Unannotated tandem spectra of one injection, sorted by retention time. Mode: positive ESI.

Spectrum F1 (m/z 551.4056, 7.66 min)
149.0136;304
167.0247;156
197.1215;355
206.1272;373
243.1477;173
319.1985;154
337.2097;690
374.2638;999
374.7648;479
375.2675;125

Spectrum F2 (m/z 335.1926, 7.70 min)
105.0340;752
149.0613;999
150.0650;731
176.9863;182
189.0087;212
197.0120;170
215.0249;231
317.1862;231
333.1575;335
335.1905;378

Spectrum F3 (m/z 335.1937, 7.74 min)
105.0354;552
149.0626;999
150.0632;682
197.0165;176
215.0260;303
333.1621;178

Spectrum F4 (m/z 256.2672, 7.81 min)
88.0769;126
102.0918;54
256.2670;999

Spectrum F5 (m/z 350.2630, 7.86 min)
93.0230;137
112.0292;619
121.0341;259
131.0029;338
149.0154;650
167.0250;346
223.0520;594
313.2119;448
331.2192;999
332.2227;191

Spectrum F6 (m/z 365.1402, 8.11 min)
105.0337;52
243.1019;68
319.1958;43
337.2100;155
355.2149;36
365.1416;999

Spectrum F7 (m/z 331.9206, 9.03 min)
105.0340;350
149.0366;69
149.0612;999
150.0634;171
272.8787;49

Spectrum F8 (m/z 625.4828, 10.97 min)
345.2430;74
455.9922;25
475.9947;43
477.9942;49
540.0081;139
541.0093;27
558.0189;42
622.0309;999
623.0324;236
625.4842;105

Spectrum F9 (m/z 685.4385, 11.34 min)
497.2708;17
685.4412;999

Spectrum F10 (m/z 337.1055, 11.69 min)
83.0842;61
95.0869;58
132.9958;70
140.9864;68
159.0096;56
174.9866;50
189.0033;54
190.0109;53
335.1803;105
337.1054;999

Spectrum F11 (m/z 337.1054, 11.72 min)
67.0559;64
140.9808;48
174.9906;93
189.0077;96
335.1343;55
335.1842;214
337.1047;999

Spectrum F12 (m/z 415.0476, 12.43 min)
105.0337;271
149.0593;999
150.0621;84
150.9860;74
168.9941;52
195.0096;70
212.9843;113
239.0010;178
240.0014;48
283.0243;280

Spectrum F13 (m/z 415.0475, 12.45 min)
105.0339;429
149.0600;999
150.0630;106
150.9830;92
168.9953;46
195.0098;86
212.9846;127
239.0009;181
257.0143;43
283.0274;225

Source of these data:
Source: Homo sapiens
Acquired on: maXis
Preparation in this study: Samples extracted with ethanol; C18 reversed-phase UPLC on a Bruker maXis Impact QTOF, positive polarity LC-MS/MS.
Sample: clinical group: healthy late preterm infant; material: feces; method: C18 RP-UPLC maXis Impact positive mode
